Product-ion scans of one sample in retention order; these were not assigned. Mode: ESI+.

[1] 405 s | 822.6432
# intense, >50%
537.400
# moderate, 10-50%
158.968 / 298.890 / 307.156 / 309.193 / 338.883 / 458.163 / 538.395 / 591.235 / 693.949

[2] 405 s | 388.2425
# intense, >50%
276.122
# moderate, 10-50%
122.100 / 148.111 / 149.028 / 167.134 / 184.896 / 194.073 / 277.115 / 328.211 / 335.058

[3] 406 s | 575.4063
# intense, >50%
575.414
# faint, <10%
162.045 / 170.090 / 222.951 / 240.957 / 244.049 / 283.721 / 303.197 / 409.143 / 521.922

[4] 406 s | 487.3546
# intense, >50%
487.361
# moderate, 10-50%
105.066 / 158.971 / 196.094 / 219.122 / 226.055 / 249.156 / 297.104 / 386.174 / 467.760

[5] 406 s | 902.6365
# intense, >50%
388.248
# moderate, 10-50%
389.252 / 537.394 / 538.401
# faint, <10%
194.124 / 277.121 / 328.223 / 385.175 / 388.191 / 390.253

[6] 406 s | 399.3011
# intense, >50%
399.306
# moderate, 10-50%
171.075 / 226.181 / 263.255 / 312.316 / 397.290
# faint, <10%
140.889 / 195.070 / 252.747 / 283.282

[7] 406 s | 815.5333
# intense, >50%
537.395
# moderate, 10-50%
258.721 / 538.388 / 539.377
# faint, <10%
309.257 / 326.109 / 344.904 / 505.279 / 537.473 / 642.470

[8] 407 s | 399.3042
# intense, >50%
399.307
# moderate, 10-50%
202.911 / 217.106 / 231.080 / 261.115 / 327.887 / 337.141
# faint, <10%
215.148 / 216.980 / 296.312

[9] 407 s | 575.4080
# intense, >50%
575.413
# moderate, 10-50%
240.962
# faint, <10%
128.949 / 196.943 / 244.012 / 353.181 / 389.188 / 419.323 / 456.066 / 519.579

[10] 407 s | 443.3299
# intense, >50%
151.069 / 385.171
# moderate, 10-50%
182.076 / 192.206 / 211.109 / 239.026 / 255.104 / 354.170 / 385.201 / 398.950

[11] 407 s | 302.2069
# intense, >50%
131.082 / 212.241
# moderate, 10-50%
184.883 / 190.085

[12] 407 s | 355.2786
# intense, >50%
99.059 / 129.067 / 193.016 / 207.172
# moderate, 10-50%
298.120 / 300.722 / 332.941

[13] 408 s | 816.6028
# intense, >50%
537.393
# moderate, 10-50%
538.399 / 539.405
# faint, <10%
173.091 / 218.928 / 313.076 / 314.088 / 452.176 / 536.929 / 540.418

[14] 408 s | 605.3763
# intense, >50%
537.405 / 538.404 / 539.393 / 603.400
# moderate, 10-50%
158.958 / 182.945 / 202.945 / 370.906 / 403.147 / 539.528

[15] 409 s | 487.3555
# intense, >50%
487.358
# faint, <10%
215.872 / 276.763 / 310.998 / 314.313 / 319.792 / 325.207 / 483.484 / 485.114 / 485.324

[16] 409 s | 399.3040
# intense, >50%
399.306
# moderate, 10-50%
107.048 / 121.107 / 208.862 / 222.045 / 283.271 / 296.280 / 324.127 / 328.139 / 397.305

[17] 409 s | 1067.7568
# intense, >50%
553.372
# moderate, 10-50%
230.923 / 342.052 / 429.115 / 537.388 / 551.411 / 554.384 / 555.144 / 555.356 / 841.826

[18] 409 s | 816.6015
# intense, >50%
537.394
# moderate, 10-50%
129.998 / 133.983 / 325.232 / 444.149 / 447.902 / 471.918 / 493.850 / 538.401 / 539.401

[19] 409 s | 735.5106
# intense, >50%
735.518
# moderate, 10-50%
120.006 / 182.893 / 221.121 / 235.088 / 255.953 / 347.792 / 537.237 / 537.387 / 557.294

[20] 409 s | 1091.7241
# intense, >50%
577.331 / 579.342
# moderate, 10-50%
223.043 / 240.962 / 291.898 / 317.912 / 409.146 / 411.140 / 541.818 / 578.341

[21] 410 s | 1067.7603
# intense, >50%
553.372
# moderate, 10-50%
156.041 / 256.261 / 537.395 / 538.385 / 541.419 / 551.152 / 552.483 / 554.370 / 556.377

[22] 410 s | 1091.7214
# intense, >50%
577.336 / 579.333
# moderate, 10-50%
409.150 / 411.151 / 412.133 / 483.795 / 528.132 / 578.332 / 579.077 / 580.325

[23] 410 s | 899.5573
# intense, >50%
135.008 / 385.183 / 386.179 / 537.391 / 538.376
# moderate, 10-50%
197.994 / 219.007 / 286.829 / 732.006 / 897.404

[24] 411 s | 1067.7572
# intense, >50%
553.370 / 554.383
# moderate, 10-50%
197.127 / 291.089 / 337.868 / 373.121 / 470.078 / 537.393 / 554.370 / 555.377

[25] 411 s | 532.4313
# intense, >50%
111.114 / 121.105 / 128.953 / 143.015 / 147.011 / 182.089 / 212.160 / 226.954 / 307.205 / 485.000

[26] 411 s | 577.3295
# intense, >50%
242.962 / 409.140 / 411.149 / 575.409
# moderate, 10-50%
167.010 / 175.147 / 185.110 / 231.171 / 314.214 / 573.879

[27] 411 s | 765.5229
# intense, >50%
134.996 / 249.159 / 537.397 / 538.402
# moderate, 10-50%
226.951 / 250.203 / 300.899 / 405.852 / 746.134 / 761.318

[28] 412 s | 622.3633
# intense, >50%
226.993 / 242.958 / 537.392 / 538.392 / 579.322 / 581.326
# moderate, 10-50%
151.081 / 177.017 / 259.160 / 591.883

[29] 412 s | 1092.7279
# intense, >50%
577.334
# moderate, 10-50%
226.963 / 240.960 / 242.962 / 409.146 / 537.403 / 578.020 / 578.340 / 579.337 / 580.341

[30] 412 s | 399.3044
# intense, >50%
119.086 / 146.920 / 169.937 / 179.056 / 207.014 / 223.150 / 297.790 / 311.307 / 312.305 / 313.199

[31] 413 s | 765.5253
# intense, >50%
537.397 / 765.529
# moderate, 10-50%
129.986 / 158.961 / 184.890 / 215.160 / 250.156 / 575.841 / 643.373 / 709.613

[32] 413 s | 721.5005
# intense, >50%
721.508
# moderate, 10-50%
188.841 / 372.176 / 460.236
# faint, <10%
255.224 / 334.854 / 346.795 / 375.917 / 385.178 / 399.745

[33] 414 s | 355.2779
# intense, >50%
355.279
# moderate, 10-50%
125.131 / 147.115 / 153.089 / 239.211 / 290.896 / 339.169 / 340.156 / 353.353
# faint, <10%
105.015

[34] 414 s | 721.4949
# intense, >50%
207.117 / 268.852 / 273.894 / 279.047 / 379.833 / 403.271 / 465.237 / 514.067 / 525.296 / 718.474

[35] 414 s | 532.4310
# intense, >50%
143.019 / 217.088 / 246.140 / 260.151 / 385.171
# moderate, 10-50%
146.084 / 216.991 / 219.113 / 234.996 / 403.199

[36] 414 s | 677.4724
# intense, >50%
677.482
# moderate, 10-50%
163.128 / 468.199 / 521.449 / 537.392 / 675.121
# faint, <10%
147.932 / 232.957 / 312.865 / 355.252

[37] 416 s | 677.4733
# intense, >50%
677.481
# moderate, 10-50%
105.935 / 538.404
# faint, <10%
162.070 / 215.081 / 234.009 / 270.001 / 301.750 / 343.132 / 503.348

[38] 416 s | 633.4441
# intense, >50%
118.089 / 138.052 / 181.068 / 202.914 / 305.161 / 367.316 / 403.847 / 537.382 / 592.237 / 604.012

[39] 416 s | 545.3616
# intense, >50%
167.049 / 545.364
# moderate, 10-50%
153.023 / 164.931 / 171.047 / 273.035 / 287.086 / 303.082 / 325.390 / 543.326

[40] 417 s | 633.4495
# intense, >50%
633.456
# moderate, 10-50%
395.384 / 499.017
# faint, <10%
122.097 / 155.961 / 235.146 / 253.007 / 259.141 / 437.210 / 501.911

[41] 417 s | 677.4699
# intense, >50%
677.469
# moderate, 10-50%
202.996 / 203.112 / 226.948 / 234.990 / 361.241 / 442.222 / 537.395 / 538.394 / 539.401

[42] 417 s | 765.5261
# intense, >50%
765.534
# moderate, 10-50%
178.136 / 195.184 / 207.220 / 249.027 / 250.182 / 251.145 / 537.390 / 538.402 / 678.947

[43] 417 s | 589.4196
# intense, >50%
144.963 / 155.013 / 208.960 / 231.129 / 243.164 / 247.109 / 254.154 / 388.842 / 393.211 / 436.694

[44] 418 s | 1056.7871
# intense, >50%
537.396 / 538.399 / 539.398
# moderate, 10-50%
540.400

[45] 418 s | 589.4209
# intense, >50%
589.427
# faint, <10%
213.118 / 234.109 / 246.065 / 291.079 / 393.224 / 433.472 / 528.247 / 546.908 / 573.035

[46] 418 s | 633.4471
# intense, >50%
158.973 / 160.916 / 180.950 / 341.084 / 385.185 / 386.166 / 537.388 / 599.885 / 624.038 / 630.589

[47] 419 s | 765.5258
# intense, >50%
537.387 / 538.406 / 765.533
# moderate, 10-50%
128.116 / 161.020 / 249.157 / 250.184 / 274.147 / 293.106 / 436.215

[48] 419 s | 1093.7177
# intense, >50%
409.149 / 577.334 / 579.333
# moderate, 10-50%
240.960 / 242.953 / 411.149 / 426.308 / 578.334 / 580.336 / 581.347

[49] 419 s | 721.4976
# intense, >50%
721.502
# moderate, 10-50%
128.953 / 184.896 / 259.057 / 355.282 / 408.765 / 411.175 / 656.891 / 676.315 / 678.418

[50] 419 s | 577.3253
# intense, >50%
240.961 / 242.963
# moderate, 10-50%
236.117 / 282.284 / 298.144 / 325.124 / 330.859 / 347.180 / 385.095 / 506.366

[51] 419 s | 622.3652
# intense, >50%
224.946 / 240.963 / 242.958 / 340.173 / 411.141 / 538.385 / 579.322 / 619.436 / 620.388
# moderate, 10-50%
539.375

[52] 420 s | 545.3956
# intense, >50%
545.401
# faint, <10%
134.943 / 160.957 / 190.969 / 234.963 / 255.100 / 261.032 / 329.106 / 472.537 / 520.649

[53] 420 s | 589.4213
# intense, >50%
151.160 / 162.012 / 169.069 / 179.014 / 282.301 / 383.971 / 442.494 / 506.904 / 580.042 / 580.900

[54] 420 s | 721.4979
# intense, >50%
136.071 / 243.950 / 309.277 / 497.027 / 530.271 / 537.401 / 538.391 / 572.336 / 719.231 / 719.493

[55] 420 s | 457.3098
# intense, >50%
110.107 / 111.042 / 129.982 / 184.882 / 202.979 / 230.995 / 256.151 / 385.798 / 386.099 / 419.164

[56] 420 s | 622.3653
# intense, >50%
240.966 / 242.958 / 412.140 / 537.391 / 579.337 / 579.428
# moderate, 10-50%
261.054 / 275.207 / 292.089 / 333.104

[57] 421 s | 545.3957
# intense, >50%
141.000 / 180.947 / 197.149 / 202.977 / 236.993 / 267.275 / 277.067 / 331.124 / 337.123 / 372.226

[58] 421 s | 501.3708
# intense, >50%
143.078 / 169.053 / 235.070 / 264.196 / 276.317 / 281.706 / 283.215 / 402.932 / 459.349 / 499.288

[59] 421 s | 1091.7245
# intense, >50%
577.336
# moderate, 10-50%
242.960 / 338.147 / 409.150 / 411.143 / 537.386 / 550.853 / 578.336 / 579.335 / 580.335

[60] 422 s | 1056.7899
# intense, >50%
537.395 / 538.400
# moderate, 10-50%
539.397 / 540.399

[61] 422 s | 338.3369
# intense, >50%
224.128 / 225.137
# moderate, 10-50%
109.104 / 150.090 / 165.110 / 182.092 / 195.090 / 200.855 / 235.000 / 336.253

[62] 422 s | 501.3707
# intense, >50%
501.378
# moderate, 10-50%
121.066 / 243.291 / 274.237 / 275.022 / 319.764 / 440.144 / 474.967
# faint, <10%
214.955 / 429.355

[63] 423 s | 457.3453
# intense, >50%
457.351
# moderate, 10-50%
124.880 / 195.178 / 318.193 / 349.294 / 383.456 / 416.255
# faint, <10%
226.208 / 284.197 / 345.040

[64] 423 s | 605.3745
# intense, >50%
537.400
# moderate, 10-50%
282.294 / 336.257 / 355.064 / 530.684 / 538.395 / 539.418 / 568.305 / 603.396 / 603.432

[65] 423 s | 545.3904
# intense, >50%
140.160 / 218.978 / 226.981 / 329.112
# moderate, 10-50%
134.936 / 275.078 / 277.055 / 330.139 / 409.155 / 458.905

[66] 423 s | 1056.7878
# intense, >50%
537.395 / 538.400
# moderate, 10-50%
539.398 / 540.396

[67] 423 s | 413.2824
# intense, >50%
148.104 / 391.248 / 413.277
# moderate, 10-50%
100.965 / 217.100 / 255.158 / 347.032 / 359.337 / 372.172 / 411.377

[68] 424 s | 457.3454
# intense, >50%
457.347
# moderate, 10-50%
216.007 / 243.226 / 267.144
# faint, <10%
249.967 / 261.128 / 264.797 / 278.070 / 319.234 / 381.347

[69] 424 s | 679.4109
# intense, >50%
679.414
# moderate, 10-50%
162.080 / 283.272 / 534.841 / 537.392 / 539.374 / 547.257 / 637.334 / 647.352 / 677.466

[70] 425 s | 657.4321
# intense, >50%
107.047 / 163.113 / 219.174 / 267.128 / 323.187 / 415.180 / 471.229
# moderate, 10-50%
159.853 / 163.077 / 527.312

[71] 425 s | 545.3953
# intense, >50%
545.401
# moderate, 10-50%
329.116 / 421.163
# faint, <10%
148.958 / 160.932 / 160.962 / 222.992 / 227.026 / 323.182 / 515.245

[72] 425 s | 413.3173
# intense, >50%
413.322
# moderate, 10-50%
168.945 / 185.096 / 231.101 / 275.821 / 301.000 / 322.364 / 376.400 / 396.418 / 403.251

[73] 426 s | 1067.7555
# intense, >50%
553.257 / 553.376
# moderate, 10-50%
321.771 / 454.430 / 537.402 / 538.396 / 551.397 / 554.265 / 554.368 / 555.368

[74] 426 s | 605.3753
# intense, >50%
537.387
# moderate, 10-50%
158.971 / 197.974 / 337.199 / 427.304 / 538.391 / 538.397 / 539.402 / 603.409 / 603.464

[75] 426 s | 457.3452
# intense, >50%
179.915 / 180.934 / 256.106 / 321.036 / 376.214 / 378.767
# moderate, 10-50%
321.374

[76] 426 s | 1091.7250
# intense, >50%
577.334 / 579.336
# moderate, 10-50%
240.958 / 242.959 / 409.155 / 410.158 / 411.150 / 539.408 / 578.340 / 581.334

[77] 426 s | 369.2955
# intense, >50%
369.296
# moderate, 10-50%
95.082 / 130.161 / 133.095 / 324.318 / 331.218 / 363.446
# faint, <10%
260.032

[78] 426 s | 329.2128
# intense, >50%
134.940 / 180.946 / 222.997
# moderate, 10-50%
115.022 / 162.941 / 162.972 / 175.013 / 190.950 / 213.034 / 216.985

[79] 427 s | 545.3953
# intense, >50%
119.087 / 160.927 / 218.980 / 219.002 / 220.974 / 234.955 / 329.117 / 331.109
# moderate, 10-50%
162.938 / 349.666

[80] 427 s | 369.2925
# intense, >50%
107.964 / 115.057 / 133.065 / 224.141 / 268.254 / 324.328 / 326.339 / 354.345

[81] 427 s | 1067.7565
# intense, >50%
553.256
# moderate, 10-50%
553.369 / 554.261
# faint, <10%
412.900 / 537.390 / 538.407 / 554.365 / 555.257 / 555.373 / 556.369

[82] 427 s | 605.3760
# intense, >50%
537.394 / 538.401
# moderate, 10-50%
232.984 / 282.277 / 334.846 / 385.029 / 488.733 / 519.837 / 537.177 / 603.414

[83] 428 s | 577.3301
# intense, >50%
240.964 / 242.960 / 577.328
# moderate, 10-50%
108.917 / 138.068 / 183.012 / 186.947 / 188.950 / 220.139 / 409.151

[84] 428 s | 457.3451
# intense, >50%
457.350
# faint, <10%
142.175 / 175.213 / 278.345 / 286.139 / 300.192 / 305.220 / 313.925 / 324.153 / 433.708

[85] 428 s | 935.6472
# intense, >50%
421.259
# moderate, 10-50%
422.258 / 537.396 / 538.399
# faint, <10%
197.938 / 223.031 / 309.232 / 319.223 / 422.334 / 619.424

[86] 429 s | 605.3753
# intense, >50%
537.399 / 603.408
# moderate, 10-50%
218.983 / 264.092 / 299.293 / 341.794 / 460.142 / 538.395 / 539.385 / 564.284

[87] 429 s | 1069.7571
# intense, >50%
553.259 / 553.372 / 554.265 / 555.365
# moderate, 10-50%
224.102 / 428.918 / 483.362 / 552.400 / 554.374 / 555.259

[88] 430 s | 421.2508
# intense, >50%
153.056
# moderate, 10-50%
126.066 / 154.064 / 163.047 / 227.116 / 238.918 / 239.091 / 270.797 / 309.132 / 421.257

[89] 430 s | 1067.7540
# intense, >50%
553.367
# moderate, 10-50%
537.404 / 543.368 / 551.417 / 553.247 / 554.252 / 554.377 / 555.368 / 556.362 / 557.317

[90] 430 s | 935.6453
# intense, >50%
421.258
# moderate, 10-50%
153.054 / 422.260 / 537.390
# faint, <10%
143.848 / 171.068 / 218.239 / 227.129 / 361.232 / 423.260

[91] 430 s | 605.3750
# intense, >50%
537.397 / 538.398 / 603.411
# moderate, 10-50%
251.155 / 369.249 / 370.228 / 398.899 / 521.404 / 539.411 / 603.333

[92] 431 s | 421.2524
# intense, >50%
125.059 / 153.056
# moderate, 10-50%
121.942 / 135.044 / 155.068 / 171.067 / 179.049 / 247.103 / 249.106 / 309.143

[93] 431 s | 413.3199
# intense, >50%
413.324
# faint, <10%
231.096 / 278.250 / 284.251 / 296.103 / 297.262 / 369.165 / 371.168 / 382.760 / 391.863

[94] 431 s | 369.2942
# intense, >50%
369.298
# moderate, 10-50%
128.065 / 186.885 / 195.830 / 254.285 / 255.101 / 268.262 / 269.270 / 300.759 / 366.798

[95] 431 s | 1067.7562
# intense, >50%
553.367
# moderate, 10-50%
327.945 / 537.401 / 551.401 / 551.417 / 553.255 / 554.255 / 554.369 / 555.277 / 555.376

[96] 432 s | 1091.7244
# intense, >50%
577.337
# moderate, 10-50%
168.937 / 240.967 / 241.964 / 409.146 / 411.144 / 578.341 / 579.337 / 580.333
# faint, <10%
200.160

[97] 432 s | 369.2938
# intense, >50%
109.103 / 165.089 / 250.960 / 296.161 / 324.343 / 333.286 / 351.209
# moderate, 10-50%
144.192

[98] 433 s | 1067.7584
# intense, >50%
553.369 / 555.372
# moderate, 10-50%
233.103 / 353.959 / 537.395 / 538.403 / 541.537 / 551.400 / 554.374 / 559.421

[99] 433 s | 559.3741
# intense, >50%
149.128 / 158.969 / 173.104 / 261.102 / 345.207 / 364.157 / 459.319 / 463.174 / 537.321 / 557.445

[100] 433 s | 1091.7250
# intense, >50%
411.147 / 577.335
# moderate, 10-50%
240.959 / 409.145 / 410.145 / 578.339 / 579.333 / 580.334
# faint, <10%
412.158 / 581.357

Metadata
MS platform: maXis
Sample: method: Bruker maXis qTOF, positive ESI, C18 reversed phase LC-MS/MS; run type: standard; material: natural product library compound MLS001049144
Dataset: NIH Natural Products Library
Accession: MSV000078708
